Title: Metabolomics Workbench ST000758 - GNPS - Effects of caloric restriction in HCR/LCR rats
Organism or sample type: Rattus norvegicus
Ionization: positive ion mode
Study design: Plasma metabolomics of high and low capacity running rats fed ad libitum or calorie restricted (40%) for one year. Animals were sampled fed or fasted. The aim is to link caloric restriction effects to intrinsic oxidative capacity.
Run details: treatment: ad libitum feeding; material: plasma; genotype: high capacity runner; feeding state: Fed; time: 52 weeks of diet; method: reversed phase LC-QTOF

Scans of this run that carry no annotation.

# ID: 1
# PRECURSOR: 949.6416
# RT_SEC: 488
ProductMz	abundance
199.0754	1
219.1744	17
255.1376	6
311.1996	5
367.2624	1
630.4828	1
658.3795	1
708.3600	1
714.4425	1
764.4247	4
820.4855	7
876.5521	15
889.6198	1
914.6876	1
914.7200	1
931.6949	1
932.6134	11
949.6465	100

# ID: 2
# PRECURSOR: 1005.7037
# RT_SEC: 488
ProductMz	abundance
199.0754	3
219.1743	16
255.1377	16
311.2009	25
367.2640	4
423.3250	4
658.3870	1
714.4473	1
764.4278	4
820.4855	10
876.5508	22
932.6122	36
952.7457	4
970.7500	1
988.6812	6
1005.7048	100

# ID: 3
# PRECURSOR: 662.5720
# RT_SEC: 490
ProductMz	abundance
119.0898	3
133.0979	3
151.1535	4
171.1159	2
175.1446	3
187.1534	8
203.1780	4
243.2142	2
269.2240	14
287.2374	18
341.3051	91
361.2777	14
369.3447	7
627.5336	100
645.5375	35
645.5701	15
662.5673	95

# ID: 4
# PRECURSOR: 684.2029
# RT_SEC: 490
ProductMz	abundance
73.0501	1
207.0359	2
221.0852	5
266.9892	1
267.0051	1
281.0305	1
281.0520	5
295.0992	2
324.9810	1
341.0163	15
355.0708	12
359.0292	3
400.9769	2
427.7096	1
429.0900	24
445.1234	1
489.0599	3
684.2016	100

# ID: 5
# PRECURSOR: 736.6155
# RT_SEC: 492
ProductMz	abundance
161.1319	4
243.2133	5
257.2246	5
287.2690	4
301.2148	5
319.2211	4
333.2070	6
351.2146	11
369.3514	100
381.3557	4
383.3660	87
437.3351	5
463.3439	4
577.5222	10
683.5825	20
701.5413	5
701.5766	19
719.5600	22

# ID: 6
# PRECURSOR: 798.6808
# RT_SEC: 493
ProductMz	abundance
149.0230	5
184.0721	3
264.2697	20
282.2805	3
391.2849	20
465.3766	3
600.6065	10
618.6153	35
636.6312	6
738.5973	2
780.6695	100
798.6776	68

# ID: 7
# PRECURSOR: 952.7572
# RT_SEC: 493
ProductMz	abundance
307.2043	2
313.2690	2
575.5040	73
599.5056	2
601.5195	4
613.4755	2
615.4944	2
619.4833	2
637.4781	4
643.4709	2
661.4822	9
769.6025	2
807.6501	2
819.6480	5
899.7122	49
917.7195	26
935.7196	2
952.7563	100

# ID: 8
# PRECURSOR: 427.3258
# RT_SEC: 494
ProductMz	abundance
162.9470	23
264.2643	19
295.2052	5
418.3089	8
418.3315	13
427.3271	100

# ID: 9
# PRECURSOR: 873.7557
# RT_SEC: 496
ProductMz	abundance
184.0735	15
815.6990	100
873.7504	20

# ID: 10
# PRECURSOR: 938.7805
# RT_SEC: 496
ProductMz	abundance
149.0223	14
167.0343	5
167.0696	2
261.1483	3
279.1593	5
391.2850	100
419.3541	18
475.4149	31
531.4781	8
548.5010	45
639.3724	2
661.4933	4
665.4517	3
880.6747	8
885.6888	3
903.6808	3
903.7086	2
938.7851	17

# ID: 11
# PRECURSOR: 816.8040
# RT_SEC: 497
ProductMz	abundance
125.0003	3
184.0737	100
185.0767	25
798.6883	11
814.0713	7

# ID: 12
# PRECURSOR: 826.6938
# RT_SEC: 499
ProductMz	abundance
184.0731	25
529.3895	6
553.3876	9
575.5005	18
601.5233	3
654.6135	12
778.6074	24
797.1461	3
808.5889	5
809.6251	29
815.6985	100
816.7034	6

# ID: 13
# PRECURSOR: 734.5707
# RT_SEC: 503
ProductMz	abundance
147.1183	4
175.1465	4
184.0738	6
201.1754	3
233.2249	3
257.2267	4
319.2236	3
331.1895	3
344.1116	5
369.3522	100
381.3525	13
383.3664	14
699.5679	16
717.5358	7
717.5660	8
727.5496	8
727.5742	9
734.5771	93

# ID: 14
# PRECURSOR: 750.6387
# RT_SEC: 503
ProductMz	abundance
147.1179	2
161.1329	2
287.2737	2
301.2154	6
319.2243	3
369.3501	13
383.3626	4
395.3663	2
397.3841	100
553.4529	2
697.5928	28
715.5984	16
750.6275	49

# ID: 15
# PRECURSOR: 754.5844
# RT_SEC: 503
ProductMz	abundance
147.1160	3
161.1336	4
175.1487	2
243.2097	3
259.2422	2
333.1934	3
351.2018	8
367.3366	3
369.3516	100
401.3232	5
701.5314	4
719.5427	44
737.5500	6
754.5852	76

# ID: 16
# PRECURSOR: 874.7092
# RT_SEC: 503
ProductMz	abundance
184.0715	3
293.2075	4
523.4707	3
547.4778	11
549.4784	4
549.5073	3
575.5146	2
577.4462	13
601.4423	4
603.4604	6
603.5307	2
629.4716	17
787.6089	4
815.5865	9
816.7017	9
839.6748	4
857.6735	5
874.7001	100

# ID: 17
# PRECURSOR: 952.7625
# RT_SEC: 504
ProductMz	abundance
337.2712	1
573.4836	2
575.4998	19
577.5175	2
589.4836	3
599.4999	3
601.5207	6
623.4997	2
635.4697	4
637.4797	4
661.4756	3
767.5898	2
769.5878	2
779.6246	2
899.7073	25
917.7159	23
935.7140	3
952.7504	100

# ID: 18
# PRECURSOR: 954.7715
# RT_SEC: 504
ProductMz	abundance
307.2058	2
575.5038	8
577.5165	39
601.5134	4
603.5334	16
637.4778	7
639.4960	3
645.4878	2
663.4957	9
727.5605	2
781.6394	2
809.6572	2
819.6516	4
861.6926	3
901.7247	65
919.7325	35
937.7276	4
954.7657	100

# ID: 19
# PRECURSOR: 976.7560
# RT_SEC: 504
ProductMz	abundance
337.2755	8
339.2866	8
577.5317	7
599.5027	81
601.5067	8
623.5046	25
625.5156	25
637.4817	23
639.4943	11
661.4879	19
751.5769	8
777.5517	8
789.6010	10
791.6089	10
923.7128	37
941.7184	100
958.7315	9
959.7123	16

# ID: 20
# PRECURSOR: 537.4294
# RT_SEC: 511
ProductMz	abundance
81.0723	3
109.1027	2
135.1184	7
149.1279	6
151.0789	3
175.1440	4
193.1925	3
243.2131	4
281.0500	8
282.0525	3
327.9749	4
336.4133	3
369.3518	100
416.0419	5
495.4898	5
537.4254	7

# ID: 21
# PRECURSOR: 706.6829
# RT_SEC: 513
ProductMz	abundance
59.0625	10
189.1635	4
301.2139	6
302.2234	6
319.2291	7
320.2307	6
337.2310	3
338.2369	5
369.3502	49
370.3554	51
371.3665	3
630.6386	3
670.6140	3
671.5792	3
688.5568	8
689.5316	5
689.5788	16
706.6771	100

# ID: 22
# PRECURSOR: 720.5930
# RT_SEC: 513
ProductMz	abundance
135.1168	2
147.1172	3
161.1324	3
259.2422	3
299.1992	2
317.2131	4
335.2199	5
369.3506	100
370.3514	4
371.3561	2
381.3133	11
579.5306	6
685.5527	10
703.5675	8
720.5834	56

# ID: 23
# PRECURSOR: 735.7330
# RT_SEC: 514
ProductMz	abundance
88.1133	25
184.0711	3
262.2530	3
264.2657	3
331.1881	4
339.2897	2
369.3512	11
370.3587	11
381.3574	5
382.3490	7
630.6148	23
648.6153	3
682.5744	4
700.5788	3
700.6759	2
727.5567	11
727.6002	2
735.7330	100

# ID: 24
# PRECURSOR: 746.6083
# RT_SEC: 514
ProductMz	abundance
135.1177	3
147.1184	3
161.1328	4
243.2106	3
247.2354	2
257.2238	3
287.2720	2
325.2150	7
343.2271	7
367.3322	2
369.3499	100
693.5615	7
711.5651	14
729.5706	7
746.6001	62

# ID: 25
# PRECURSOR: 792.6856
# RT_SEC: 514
ProductMz	abundance
88.1135	17
369.3488	1
491.3714	3
493.3878	13
495.3842	1
495.4033	1
519.4036	3
519.4234	1
577.5192	2
603.5333	5
605.5428	1
775.6382	1
792.6810	100

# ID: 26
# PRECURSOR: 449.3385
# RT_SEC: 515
ProductMz	abundance
59.0625	75
332.9801	9
432.3831	5
449.3369	100

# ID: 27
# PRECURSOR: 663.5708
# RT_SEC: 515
ProductMz	abundance
147.1159	3
151.1493	3
175.1476	2
205.1980	3
243.2081	3
257.2292	3
277.2150	6
287.2811	4
295.2224	12
313.2911	3
369.3524	80
477.4401	4
495.2528	6
495.2744	8
551.3239	12
607.3920	11
645.5625	9
663.5676	100

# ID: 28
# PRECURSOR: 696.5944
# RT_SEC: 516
ProductMz	abundance
161.1353	2
175.1475	3
243.2094	4
259.2361	2
275.1939	2
293.2084	5
311.2121	3
311.2349	2
369.3528	100
370.3521	3
371.3563	2
581.5402	11
632.6298	3
643.5303	3
661.5513	10
679.4237	4
679.5674	5
696.5983	55

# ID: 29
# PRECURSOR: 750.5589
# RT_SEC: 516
ProductMz	abundance
88.1135	8
102.1288	5
204.1837	2
215.1726	1
243.2194	2
343.1593	3
369.3541	21
383.3705	2
397.3862	11
451.3410	1
605.5512	2
673.5925	4
705.5824	3
705.6180	2
715.5850	3
733.5100	2
733.5443	5
750.5555	100

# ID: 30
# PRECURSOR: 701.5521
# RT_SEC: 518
ProductMz	abundance
135.1180	1
147.1151	2
149.1307	1
161.1344	2
165.1620	1
215.1781	1
273.2585	1
315.1932	3
333.2052	13
369.3516	51
370.3542	4
371.3580	3
383.3696	4
601.4542	1
666.5795	2
683.5426	5
684.6307	1
701.5482	100

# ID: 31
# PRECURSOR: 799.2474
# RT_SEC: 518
ProductMz	abundance
59.0634	8
113.1331	2
149.0244	11
150.0276	4
167.0394	2
184.0720	4
219.1725	1
261.1546	3
279.1598	5
280.1634	3
391.2831	32
392.2878	19
571.4721	2
739.3931	2
741.5688	2
781.5654	2
781.6384	1
799.2451	100

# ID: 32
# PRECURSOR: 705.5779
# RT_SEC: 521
ProductMz	abundance
147.1165	3
151.1092	3
161.1325	5
203.1762	3
215.1793	2
243.2096	3
301.2154	4
319.2263	6
336.2281	3
337.2361	31
367.3461	2
368.3406	6
369.3516	92
370.3597	8
371.3625	4
619.6362	3
688.5815	3
705.5760	100

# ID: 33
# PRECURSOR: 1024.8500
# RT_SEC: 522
ProductMz	abundance
88.1134	8
414.2337	1
429.3667	1
631.5705	1
656.3256	1
805.4670	1
805.5225	3
964.5757	1
964.7664	1
968.6389	1
971.7457	1
971.7931	2
989.7824	2
1007.7993	2
1024.8385	100

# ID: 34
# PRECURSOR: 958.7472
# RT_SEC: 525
ProductMz	abundance
265.1948	2
283.2041	1
337.2727	2
339.2891	2
577.5147	2
597.4881	6
619.4669	3
621.4899	8
623.5016	15
641.5128	1
643.4762	2
645.4904	1
843.6704	1
905.7490	3
923.7114	43
940.7400	2
941.7122	2
958.7344	100

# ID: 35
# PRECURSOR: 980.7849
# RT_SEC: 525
ProductMz	abundance
88.1124	3
327.2411	1
527.4156	1
575.4946	2
577.5208	1
601.5185	5
602.5220	2
603.5296	9
621.4859	1
661.4724	2
663.4934	6
665.5095	4
807.6269	2
927.7388	14
945.7416	11
963.6892	1
963.7178	1
980.7811	100

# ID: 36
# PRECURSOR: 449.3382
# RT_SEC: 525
ProductMz	abundance
59.0624	100
59.0836	2
432.3189	7
449.3392	59

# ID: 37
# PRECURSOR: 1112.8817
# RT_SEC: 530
ProductMz	abundance
301.2173	5
319.2258	5
337.2359	5
369.3520	100
370.3497	6
371.3628	2
391.2771	2
669.5567	3
687.5713	12
705.4975	3
705.5687	3
705.5853	4
721.5922	3
722.4935	3
722.6024	69
808.5885	7
915.6845	3
1112.8782	36

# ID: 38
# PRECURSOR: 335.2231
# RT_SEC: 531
ProductMz	abundance
59.0625	5
71.0895	11
98.9775	6
117.0649	4
131.0871	10
149.0251	47
149.0414	8
151.1066	10
256.9649	20
271.2078	7
274.9335	3
299.1975	14
317.2086	41
335.2193	100

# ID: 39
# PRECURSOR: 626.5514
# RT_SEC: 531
ProductMz	abundance
229.1967	2
241.1789	10
339.2902	2
369.3497	100
380.4390	3
591.5875	4
609.5167	12
609.5450	7
609.5743	3
626.5421	31

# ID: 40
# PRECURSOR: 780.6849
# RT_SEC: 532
ProductMz	abundance
88.1135	2
102.1275	16
184.0691	3
223.0452	1
369.3488	7
369.3907	1
479.3732	3
493.3425	4
597.4714	2
597.4911	1
672.5936	4
685.5450	3
721.4716	2
744.5100	2
745.6243	7
762.6182	1
763.6439	4
780.6813	100

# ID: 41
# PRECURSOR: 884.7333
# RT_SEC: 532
ProductMz	abundance
283.2064	3
285.2206	3
523.4699	3
547.4724	17
549.4848	58
567.4435	2
569.4528	5
573.4830	6
575.5000	7
587.4615	9
593.4564	8
595.4734	4
613.4790	5
621.4849	7
849.6907	95
866.7166	2
867.7010	18
884.7277	100

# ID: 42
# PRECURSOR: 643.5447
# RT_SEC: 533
ProductMz	abundance
147.1183	2
161.1362	6
243.2077	4
257.2195	2
275.1968	3
314.2737	2
341.3013	12
342.3098	23
369.3515	45
607.5671	3
608.5677	100
608.6118	3
626.5814	5
643.5386	29

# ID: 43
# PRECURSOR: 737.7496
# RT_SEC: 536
ProductMz	abundance
88.1135	29
264.2688	4
369.3449	1
383.3659	4
384.3705	6
614.6242	1
632.6294	21
650.6395	7
702.5593	1
702.5881	1
720.5530	1
720.6063	1
737.7468	100

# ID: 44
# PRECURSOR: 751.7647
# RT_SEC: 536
ProductMz	abundance
88.1134	2
102.1286	46
264.2672	3
319.2216	4
369.3538	3
383.1499	2
397.3836	8
398.3849	17
632.6346	5
634.6370	3
650.6298	2
650.6681	2
652.6506	2
710.3776	2
716.5961	2
716.6184	2
734.5992	6
751.7631	100

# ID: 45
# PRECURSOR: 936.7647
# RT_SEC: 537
ProductMz	abundance
573.4872	10
575.5013	20
599.5017	22
601.5172	26
619.4727	3
621.4865	8
623.5047	3
645.4822	8
883.7173	3
901.7239	100
918.7542	2
919.7265	2
936.7560	81

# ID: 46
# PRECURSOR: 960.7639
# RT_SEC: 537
ProductMz	abundance
285.2218	2
309.2219	2
337.2755	3
339.2897	2
599.5016	27
621.4826	6
623.5003	17
625.5170	15
643.4714	2
645.4859	5
925.7260	70
943.7349	3
960.7571	100

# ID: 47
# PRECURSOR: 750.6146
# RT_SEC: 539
ProductMz	abundance
88.1132	13
369.3523	9
397.3832	21
633.6357	4
693.3555	2
694.5668	2
709.3783	100
733.6027	5

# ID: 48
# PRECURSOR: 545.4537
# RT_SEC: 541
ProductMz	abundance
177.0921	2
205.1189	1
219.1011	20
229.1553	1
233.1636	1
247.1673	5
257.1564	2
275.1650	14
293.1775	2
317.2410	1
369.3543	2
517.4603	2
527.4380	1
527.5300	20
545.4548	100

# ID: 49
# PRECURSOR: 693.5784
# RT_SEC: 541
ProductMz	abundance
147.1187	1
215.1761	1
233.2238	1
289.2181	1
307.2234	9
324.2328	1
325.2335	10
356.3430	1
367.3399	1
368.3407	1
369.3512	17
370.3552	18
518.4544	1
635.5192	1
658.5691	9
658.6185	1
658.6498	1
693.5756	100

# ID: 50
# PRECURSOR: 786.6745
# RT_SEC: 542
ProductMz	abundance
100.1125	10
184.0734	56
339.1646	7
357.1766	8
358.1786	6
369.3569	3
784.0654	2
784.0988	2
786.6672	100

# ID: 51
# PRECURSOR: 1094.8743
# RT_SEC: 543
ProductMz	abundance
301.2169	8
367.3340	6
369.3517	100
391.2840	7
669.5587	47
704.5970	37
1094.8632	23

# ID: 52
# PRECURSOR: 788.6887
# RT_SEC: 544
ProductMz	abundance
88.1138	9
102.1292	21
184.0738	7
185.0750	1
313.1820	1
357.1854	1
369.3467	2
499.4131	1
567.4819	3
583.4822	1
623.5482	1
639.5351	6
641.4798	1
651.5302	2
753.5947	2
786.0648	1
786.1451	1
788.6849	100

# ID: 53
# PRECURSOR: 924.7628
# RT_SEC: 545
ProductMz	abundance
297.2217	4
561.4897	4
563.5048	8
575.5035	24
587.5016	5
589.5181	11
609.4926	8
621.4983	2
633.4875	8
647.5067	2
871.7206	3
889.7266	92
906.7420	2
917.7145	3
924.7620	100

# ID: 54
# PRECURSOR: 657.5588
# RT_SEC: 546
ProductMz	abundance
135.1167	4
147.1193	4
149.1412	2
161.1335	4
189.1640	3
243.2092	6
257.2292	5
259.2383	6
289.2126	5
289.2268	5
309.0494	3
367.3317	7
369.3525	100
370.3560	27
429.3730	4
622.5450	3
622.5747	10
657.5604	98

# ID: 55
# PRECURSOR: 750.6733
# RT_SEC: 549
ProductMz	abundance
59.0637	2
88.1139	23
135.1145	1
147.1168	1
165.0917	1
215.1810	1
369.3480	11
371.3579	1
397.3836	10
398.3963	1
577.5181	1
673.5814	1
709.3818	8
715.6024	2
732.6265	1
732.6570	1
733.6213	3
750.6624	100

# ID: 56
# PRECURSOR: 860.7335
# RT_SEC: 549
ProductMz	abundance
179.1439	2
277.2163	15
547.4781	3
549.4866	34
561.4489	24
563.4664	4
575.5074	3
587.4666	26
589.4839	22
615.4972	22
825.6966	6
843.7048	100
860.7270	73

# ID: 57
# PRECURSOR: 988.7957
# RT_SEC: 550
ProductMz	abundance
311.2379	2
339.2867	2
621.4905	1
623.4985	4
625.5156	8
626.5253	3
627.5330	9
647.5004	3
649.5179	5
651.5341	11
653.5472	5
697.5136	4
873.7116	2
953.7569	65
970.7821	1
988.7917	100

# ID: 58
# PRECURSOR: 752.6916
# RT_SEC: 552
ProductMz	abundance
88.1132	31
365.1494	2
366.1570	2
369.3503	2
383.1651	1
384.1669	1
735.6329	1
750.3101	2
752.6879	100

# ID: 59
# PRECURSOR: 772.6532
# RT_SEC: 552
ProductMz	abundance
59.0635	4
88.1133	10
147.1185	1
184.0746	1
344.2170	1
367.3411	1
369.3472	2
370.3516	2
385.2234	1
712.5557	2
770.1719	1
772.6470	100

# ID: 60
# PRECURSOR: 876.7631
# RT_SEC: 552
ProductMz	abundance
243.2076	2
261.2234	6
551.4975	2
559.4747	9
563.4990	19
573.4867	5
577.5207	2
585.4855	6
599.5016	11
603.4733	3
823.7119	7
841.7268	100
859.7263	4
876.7549	72
